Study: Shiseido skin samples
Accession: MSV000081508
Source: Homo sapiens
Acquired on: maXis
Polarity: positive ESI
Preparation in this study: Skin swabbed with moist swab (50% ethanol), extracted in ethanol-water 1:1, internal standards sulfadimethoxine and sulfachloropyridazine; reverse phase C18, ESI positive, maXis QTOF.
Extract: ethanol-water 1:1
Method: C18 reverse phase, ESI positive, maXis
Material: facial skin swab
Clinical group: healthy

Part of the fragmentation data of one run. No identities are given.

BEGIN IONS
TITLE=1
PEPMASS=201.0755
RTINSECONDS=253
140.066 17
172.989 10
179.152 3
183.086 14
183.991 15
201.074 100
END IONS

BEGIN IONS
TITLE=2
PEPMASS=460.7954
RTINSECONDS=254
89.058 85
103.079 52
105.075 31
124.078 29
133.085 100
136.075 36
145.086 39
146.094 34
147.100 96
173.129 29
177.112 97
178.118 33
180.107 37
188.981 33
202.114 33
203.915 28
212.137 30
246.142 28
259.152 29
275.148 39
321.122 30
337.674 40
342.173 31
353.851 29
377.230 42
438.828 51
450.241 38
459.271 31
END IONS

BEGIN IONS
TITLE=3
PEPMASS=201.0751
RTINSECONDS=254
127.116 10
138.126 7
165.140 9
166.149 14
177.965 9
182.952 8
182.977 9
183.098 9
184.152 7
184.996 5
201.072 100
END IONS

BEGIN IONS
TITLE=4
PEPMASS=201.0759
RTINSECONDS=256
93.064 4
152.058 7
165.138 12
166.932 7
178.975 5
183.147 11
194.002 4
201.074 100
END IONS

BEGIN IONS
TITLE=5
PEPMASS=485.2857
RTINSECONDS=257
89.061 27
103.073 19
133.086 31
135.087 11
146.093 12
147.105 15
149.123 13
160.092 12
173.138 15
177.113 10
195.031 10
256.130 12
261.051 12
263.150 18
265.161 15
280.873 11
297.180 12
353.233 10
371.228 12
388.344 14
407.778 16
426.228 11
446.849 17
472.304 14
482.267 15
482.773 12
482.813 14
485.286 100
END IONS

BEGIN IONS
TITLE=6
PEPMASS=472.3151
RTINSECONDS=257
103.076 100
109.100 51
117.092 43
135.105 43
152.068 44
173.100 70
177.109 71
181.045 43
184.897 61
205.152 64
219.124 54
229.079 45
244.156 53
262.135 44
263.084 43
265.169 76
281.092 48
283.178 52
301.093 51
336.874 47
348.726 72
367.002 47
417.829 67
431.909 44
437.028 47
443.722 48
470.281 45
470.776 83
END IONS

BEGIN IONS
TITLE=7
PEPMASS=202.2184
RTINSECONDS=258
81.070 2
124.115 2
165.135 3
184.072 2
184.972 1
189.889 1
191.020 2
202.217 100
END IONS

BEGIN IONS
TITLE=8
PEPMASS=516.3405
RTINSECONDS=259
89.063 36
103.075 70
117.088 21
133.086 100
141.096 21
144.079 18
147.100 50
177.110 58
178.116 20
180.105 25
191.771 21
212.132 18
215.126 16
221.144 15
248.918 19
248.938 15
262.066 19
321.939 17
334.201 15
370.389 19
452.184 14
453.946 16
491.271 25
498.490 24
507.497 61
513.230 17
514.308 52
514.823 13
END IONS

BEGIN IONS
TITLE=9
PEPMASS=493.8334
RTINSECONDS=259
101.061 29
102.064 33
103.074 29
117.093 75
133.089 100
147.102 53
147.145 34
155.098 38
166.079 27
187.002 33
240.112 36
264.131 30
285.193 38
291.183 30
307.180 35
336.662 29
339.697 31
360.050 30
360.860 41
369.373 28
388.242 31
388.362 42
434.451 32
435.847 36
447.865 30
449.006 30
459.467 38
471.261 45
END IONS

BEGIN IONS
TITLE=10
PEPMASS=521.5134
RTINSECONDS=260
101.057 20
103.078 15
117.076 15
117.094 20
133.083 24
161.125 14
217.159 14
296.847 15
299.936 16
300.689 24
331.975 14
345.837 16
349.297 18
358.872 15
406.144 21
411.178 16
430.088 15
430.279 18
433.937 21
454.948 15
467.847 22
498.489 42
498.996 16
499.139 14
507.495 100
511.515 18
516.499 22
518.984 18
END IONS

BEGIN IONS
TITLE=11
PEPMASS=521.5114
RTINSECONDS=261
80.052 20
133.067 17
133.087 15
147.107 34
221.145 20
247.124 25
278.095 16
284.135 17
297.190 18
305.012 19
321.125 18
321.944 23
400.361 15
404.066 18
448.790 20
450.736 16
453.951 23
476.301 18
498.499 100
498.998 16
500.286 18
507.495 63
507.997 18
512.036 20
516.526 22
518.828 23
519.317 25
519.367 16
END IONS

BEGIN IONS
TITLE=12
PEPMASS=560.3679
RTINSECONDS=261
103.077 90
107.083 24
117.093 100
123.083 20
133.085 60
147.101 72
153.101 25
161.120 28
162.129 39
165.113 33
177.120 79
184.127 20
217.124 21
249.193 27
261.146 22
289.133 21
321.164 22
327.207 32
328.221 21
338.401 30
352.984 27
437.225 27
442.301 22
455.225 25
487.009 30
541.785 21
558.341 67
558.840 32
END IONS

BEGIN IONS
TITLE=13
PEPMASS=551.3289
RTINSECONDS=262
87.042 32
103.077 83
133.086 26
134.089 18
147.104 51
175.153 28
191.131 23
222.142 19
235.152 19
242.134 18
248.088 22
253.086 17
261.152 28
284.182 18
289.160 19
351.856 21
353.141 17
353.187 18
425.340 18
439.823 22
515.288 23
519.499 23
530.834 20
532.318 23
545.308 28
548.841 27
549.357 22
551.323 100
END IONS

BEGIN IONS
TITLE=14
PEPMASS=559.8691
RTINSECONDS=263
103.075 100
167.072 36
177.113 71
191.103 25
191.139 34
192.125 25
193.121 24
197.129 25
205.143 24
233.143 28
238.926 37
239.139 38
265.161 24
297.191 27
310.114 32
325.046 29
327.194 25
399.986 33
457.313 25
466.824 24
501.337 26
519.493 40
521.629 31
524.222 31
541.030 30
542.297 30
557.018 32
558.338 41
END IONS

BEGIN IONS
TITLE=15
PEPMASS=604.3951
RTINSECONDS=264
89.060 56
103.076 88
117.092 19
133.086 84
140.097 31
147.101 100
159.103 21
161.121 58
165.114 21
171.102 18
191.130 25
217.128 20
234.886 20
254.169 23
312.215 24
333.850 20
392.184 25
400.103 23
405.728 20
435.164 31
517.626 24
524.773 20
525.289 25
527.292 19
570.753 19
584.021 22
601.384 19
602.855 19
END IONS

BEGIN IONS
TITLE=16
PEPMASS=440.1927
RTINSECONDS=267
98.975 40
103.076 34
133.105 35
147.153 40
182.110 35
191.129 56
195.116 46
202.117 46
238.164 33
240.080 37
253.004 32
253.984 34
271.047 53
273.165 38
277.032 30
323.246 38
332.187 32
366.876 39
373.264 37
399.841 37
407.340 31
431.186 44
431.687 49
432.684 32
435.322 32
435.920 45
438.400 48
440.187 100
END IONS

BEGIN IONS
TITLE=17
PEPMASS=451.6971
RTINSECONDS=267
87.047 30
133.090 24
133.110 19
160.091 22
177.125 32
189.163 21
191.181 23
201.162 27
203.103 24
294.169 21
312.020 20
319.179 23
321.135 31
348.676 23
360.189 20
363.892 38
370.895 22
400.490 30
403.266 21
416.972 35
431.181 21
434.923 30
435.320 22
440.183 100
440.674 27
448.779 22
449.259 56
449.779 51
END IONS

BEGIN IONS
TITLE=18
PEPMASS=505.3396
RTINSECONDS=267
103.072 11
121.037 6
147.097 6
161.113 6
180.122 8
233.064 6
238.148 6
246.143 6
248.093 8
250.153 7
279.180 6
283.893 6
285.017 6
296.873 6
307.055 6
360.364 7
362.952 6
365.284 8
408.967 8
409.322 10
413.951 6
429.914 8
447.864 6
451.268 6
476.179 7
498.489 13
501.656 8
505.340 100
END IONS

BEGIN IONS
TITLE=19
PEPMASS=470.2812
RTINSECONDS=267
90.062 10
101.061 9
103.076 50
117.090 27
133.087 52
147.099 10
148.107 10
165.110 12
173.095 10
173.155 11
195.108 12
206.138 12
221.146 11
223.150 9
224.109 12
279.181 11
281.190 14
294.201 11
319.175 11
323.297 15
338.062 11
400.850 14
433.266 11
435.687 15
452.267 9
467.274 10
467.808 11
470.280 100
END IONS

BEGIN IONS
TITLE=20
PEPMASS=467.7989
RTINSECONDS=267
103.076 100
104.078 16
117.092 49
121.084 17
124.089 42
131.107 16
133.088 20
147.104 23
161.115 39
177.112 78
179.109 18
180.106 35
199.089 20
202.112 16
244.167 18
304.335 16
318.189 22
343.205 34
351.798 17
355.873 19
395.805 19
399.819 21
419.354 23
427.286 16
428.836 19
452.503 17
464.877 24
465.224 20
END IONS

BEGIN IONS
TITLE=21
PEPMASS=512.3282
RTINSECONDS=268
89.057 10
103.075 100
117.090 26
133.084 17
135.098 9
147.101 47
151.085 15
161.123 22
175.094 14
187.108 10
191.122 12
202.122 11
235.157 10
246.152 16
250.115 10
277.157 11
367.245 10
409.723 11
454.732 13
495.231 10
498.498 26
498.997 22
504.223 9
507.498 45
507.990 19
508.027 13
510.827 12
512.334 25
END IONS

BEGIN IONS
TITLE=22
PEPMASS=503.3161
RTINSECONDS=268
89.060 32
103.075 100
104.081 21
109.066 12
147.103 69
161.119 25
165.109 15
173.113 17
177.113 36
192.133 10
202.121 12
205.145 13
207.052 11
221.136 12
235.159 12
289.160 17
329.886 11
353.732 11
377.217 13
391.183 12
398.862 10
427.184 10
438.761 16
444.810 10
445.745 15
483.348 10
498.485 11
501.267 17
END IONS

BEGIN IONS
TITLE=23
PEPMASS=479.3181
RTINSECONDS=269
89.059 25
90.065 25
101.057 28
103.077 100
115.076 25
133.085 20
180.103 20
191.131 26
195.110 27
213.966 24
222.905 29
233.079 39
239.114 27
253.166 40
263.884 21
280.177 20
335.046 28
343.190 23
361.036 24
421.033 23
453.212 24
454.255 20
460.748 21
469.742 22
477.251 25
477.294 29
477.329 31
477.782 21
END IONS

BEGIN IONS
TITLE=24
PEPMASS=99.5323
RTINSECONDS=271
79.019 88
80.992 13
88.022 100
END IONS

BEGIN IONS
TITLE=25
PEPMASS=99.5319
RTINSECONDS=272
79.018 41
88.023 66
97.029 100
END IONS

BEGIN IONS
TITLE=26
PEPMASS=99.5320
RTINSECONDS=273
79.016 87
96.010 91
97.028 100
END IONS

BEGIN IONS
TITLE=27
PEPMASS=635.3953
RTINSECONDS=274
89.060 59
103.076 100
117.093 93
129.071 21
133.086 39
140.090 19
147.103 54
161.116 27
177.109 20
180.103 31
189.113 18
195.145 22
198.135 22
217.146 29
219.155 20
261.148 24
267.204 22
319.197 19
342.389 18
381.253 19
425.280 23
443.149 17
465.269 30
535.209 17
587.768 19
632.379 23
633.353 38
633.848 30
END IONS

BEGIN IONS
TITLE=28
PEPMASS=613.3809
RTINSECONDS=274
87.079 25
89.061 59
101.060 23
103.075 84
117.094 69
131.115 26
133.089 100
147.100 95
161.120 38
165.095 38
194.142 24
213.137 29
262.151 38
276.903 24
306.182 35
312.180 25
363.192 32
392.815 35
434.211 24
447.254 24
465.276 29
467.817 24
530.106 30
577.795 28
583.269 26
610.258 37
610.357 26
611.309 34
END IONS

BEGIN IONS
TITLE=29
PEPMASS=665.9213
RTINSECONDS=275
89.060 18
117.092 54
121.090 23
129.071 17
129.124 18
147.084 22
147.107 30
161.186 21
177.116 30
191.123 30
192.126 17
211.024 20
309.119 18
317.162 19
327.211 31
332.915 19
370.245 18
557.372 17
561.068 16
562.024 20
579.076 18
619.332 23
631.379 17
640.366 16
645.650 23
663.456 21
663.546 17
665.919 100
END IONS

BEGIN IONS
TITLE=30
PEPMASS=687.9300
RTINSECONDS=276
103.072 48
117.093 39
131.066 17
132.110 14
133.092 23
147.104 43
149.119 16
173.096 31
177.117 23
199.147 14
283.089 15
291.118 19
297.182 18
303.097 15
341.264 14
351.246 15
384.056 20
433.242 14
466.834 16
486.820 21
490.150 16
612.223 22
614.434 17
631.968 14
632.244 21
685.461 16
685.964 16
687.926 100
END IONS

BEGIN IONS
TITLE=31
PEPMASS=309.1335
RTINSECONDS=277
101.059 31
143.067 35
194.907 31
212.917 40
264.911 35
270.907 19
273.895 16
289.144 14
290.857 32
299.903 36
302.183 26
309.129 100
END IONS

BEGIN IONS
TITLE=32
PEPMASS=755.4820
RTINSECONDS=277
133.088 8
147.109 4
153.090 5
158.116 5
219.188 4
221.134 4
229.126 5
258.164 4
259.158 4
271.197 5
287.162 4
367.116 4
406.250 4
426.837 3
433.247 3
492.746 3
575.241 4
651.094 4
665.071 5
731.853 5
733.466 4
738.021 5
741.138 5
751.980 4
752.512 4
753.449 6
753.963 9
755.480 100
END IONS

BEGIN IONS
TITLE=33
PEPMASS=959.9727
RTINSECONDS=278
215.084 21
245.158 19
251.191 16
257.199 20
290.206 16
315.119 19
347.186 24
381.230 31
382.810 16
427.150 16
436.291 17
448.273 19
562.829 35
576.719 22
582.760 15
593.599 23
602.195 17
625.691 19
705.409 22
712.734 18
723.740 17
748.421 17
807.620 22
922.018 19
939.970 27
953.522 19
956.849 22
959.972 100
END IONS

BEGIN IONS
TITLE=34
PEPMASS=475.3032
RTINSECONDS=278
87.043 22
87.061 27
103.075 98
117.092 93
131.103 20
133.085 58
147.104 100
161.117 45
197.090 24
205.153 24
219.161 23
239.145 22
242.162 24
246.144 29
253.167 42
295.082 29
295.151 27
315.825 24
330.848 27
336.359 29
341.216 22
344.209 22
377.823 20
384.765 20
412.298 22
419.836 22
466.239 24
472.941 24
END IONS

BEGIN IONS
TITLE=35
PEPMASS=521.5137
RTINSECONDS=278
87.044 20
103.075 100
117.091 45
131.108 17
133.091 16
147.104 46
158.093 13
165.097 18
177.113 44
186.080 13
205.138 20
215.140 16
260.159 14
275.163 13
276.211 13
304.683 13
391.228 13
421.251 20
470.486 15
498.486 14
498.990 14
507.501 50
508.026 13
508.515 19
518.303 20
518.816 25
519.334 52
519.816 13
END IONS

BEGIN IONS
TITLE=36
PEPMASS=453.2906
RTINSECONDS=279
103.075 100
104.083 29
107.082 19
117.096 32
129.095 35
131.069 42
133.088 17
147.103 65
168.114 24
169.048 26
171.140 19
183.101 19
191.126 17
199.130 17
202.120 22
221.140 26
231.251 28
238.144 22
281.894 24
291.198 19
302.859 19
310.831 21
317.161 25
328.175 18
329.211 21
359.238 26
393.068 18
394.923 23
END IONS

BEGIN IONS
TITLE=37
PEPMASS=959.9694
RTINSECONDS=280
205.096 25
262.079 21
299.051 27
335.008 30
335.185 21
342.211 27
354.920 36
369.099 32
391.139 21
401.137 27
407.251 23
512.127 22
554.259 49
642.208 28
674.681 23
695.010 23
742.357 45
773.178 18
823.180 25
825.964 22
830.639 27
862.611 25
877.830 26
911.033 26
911.267 32
957.987 61
958.145 18
959.956 100
END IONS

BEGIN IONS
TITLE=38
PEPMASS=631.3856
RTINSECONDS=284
85.065 3
103.076 14
117.090 4
127.034 4
133.093 6
147.100 12
157.099 4
161.118 7
171.138 7
177.109 12
221.136 4
265.153 5
275.153 4
297.189 3
302.843 3
354.197 4
383.813 4
413.264 4
425.280 4
505.307 4
526.318 5
615.385 3
616.395 4
628.371 8
628.907 20
629.395 12
629.748 3
631.378 100
END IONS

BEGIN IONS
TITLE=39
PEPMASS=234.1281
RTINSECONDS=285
150.935 54
170.961 41
193.118 64
204.010 54
205.992 63
207.045 99
213.000 96
213.752 42
213.858 36
222.010 60
227.972 100
231.748 74
END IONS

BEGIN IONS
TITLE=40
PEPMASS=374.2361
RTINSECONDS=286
133.060 12
174.091 13
179.000 14
219.053 8
230.934 11
234.860 5
251.076 3
301.883 7
339.238 2
356.303 11
374.233 100
END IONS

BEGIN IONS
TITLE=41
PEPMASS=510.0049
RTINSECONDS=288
87.045 15
89.058 12
117.090 16
133.088 11
189.023 12
217.089 11
219.124 10
243.122 11
248.995 10
271.915 15
316.300 16
364.823 12
384.775 11
408.113 11
429.258 11
447.315 15
454.799 11
472.205 14
475.870 11
491.261 12
498.493 49
499.010 10
499.530 13
507.504 100
507.816 12
507.985 11
508.139 14
508.494 11
END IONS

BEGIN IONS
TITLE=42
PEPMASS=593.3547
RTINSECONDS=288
99.079 14
103.078 21
161.078 11
173.123 21
177.111 11
180.107 16
188.101 15
233.071 14
271.158 11
283.162 18
403.396 12
407.175 12
457.200 16
457.425 12
497.868 13
507.772 12
509.753 14
549.899 11
550.466 13
558.781 12
573.300 26
578.297 15
580.933 15
590.013 12
590.338 15
591.006 25
591.374 14
593.348 100
END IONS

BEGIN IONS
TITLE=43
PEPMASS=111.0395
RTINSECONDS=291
74.927 4
74.977 26
88.024 100
96.010 31
109.036 22
END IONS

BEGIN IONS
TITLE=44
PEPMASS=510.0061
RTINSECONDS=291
88.084 15
89.068 13
103.073 11
117.082 13
134.092 11
201.005 12
205.146 11
206.147 12
235.070 10
243.943 11
247.944 10
319.184 12
368.181 12
376.155 12
396.894 11
424.443 11
451.952 13
472.807 12
473.955 14
475.233 12
477.175 10
480.470 10
498.495 19
498.986 12
506.280 11
506.806 57
507.313 27
507.498 100
END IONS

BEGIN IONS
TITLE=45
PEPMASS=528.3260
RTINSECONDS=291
89.058 4
103.076 38
104.080 4
105.093 4
117.089 11
133.088 12
147.101 27
148.108 4
158.095 4
161.118 13
162.119 7
177.111 9
199.096 4
231.138 10
285.168 4
344.872 5
355.239 4
365.240 4
403.224 6
475.741 4
494.300 4
510.939 4
517.823 4
519.013 4
525.313 10
525.816 8
526.338 5
528.319 100
END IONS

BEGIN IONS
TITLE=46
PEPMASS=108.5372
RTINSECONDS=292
82.025 89
89.013 33
97.028 100
END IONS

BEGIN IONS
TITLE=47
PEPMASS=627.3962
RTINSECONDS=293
89.063 20
103.076 100
117.091 67
118.098 14
131.076 11
131.107 29
133.087 25
147.104 69
161.120 23
163.159 10
175.134 22
177.113 19
191.131 21
192.135 15
202.116 9
215.128 10
221.142 16
246.143 9
267.181 12
268.171 11
279.183 11
341.221 19
345.128 9
389.206 11
398.289 9
450.118 9
559.871 9
625.346 10
END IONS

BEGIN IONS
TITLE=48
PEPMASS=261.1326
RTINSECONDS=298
243.093 6
243.944 8
261.131 100
END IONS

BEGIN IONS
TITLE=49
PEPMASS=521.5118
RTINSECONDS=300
104.082 11
146.089 10
166.088 17
228.038 10
248.064 13
254.849 13
260.971 12
265.980 16
281.983 12
317.939 10
330.965 10
354.834 11
371.981 13
406.835 13
453.945 11
467.871 13
479.862 19
483.190 9
489.976 12
498.492 26
499.501 16
501.301 10
507.499 100
507.995 11
511.899 11
518.996 9
519.327 14
519.635 11
END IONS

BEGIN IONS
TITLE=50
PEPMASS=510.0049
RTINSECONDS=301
103.077 27
147.105 32
158.096 39
161.123 37
177.112 46
180.109 27
209.125 33
213.003 24
229.931 32
235.088 43
247.089 26
268.151 43
318.865 42
319.934 50
320.169 37
323.832 47
324.180 29
360.202 32
362.836 30
403.218 33
411.887 43
443.919 29
477.288 38
477.490 34
507.501 100
508.007 48
508.301 28
510.008 37
END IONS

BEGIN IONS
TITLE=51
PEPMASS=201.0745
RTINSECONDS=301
160.951 9
178.974 9
182.985 10
194.991 11
201.075 100
END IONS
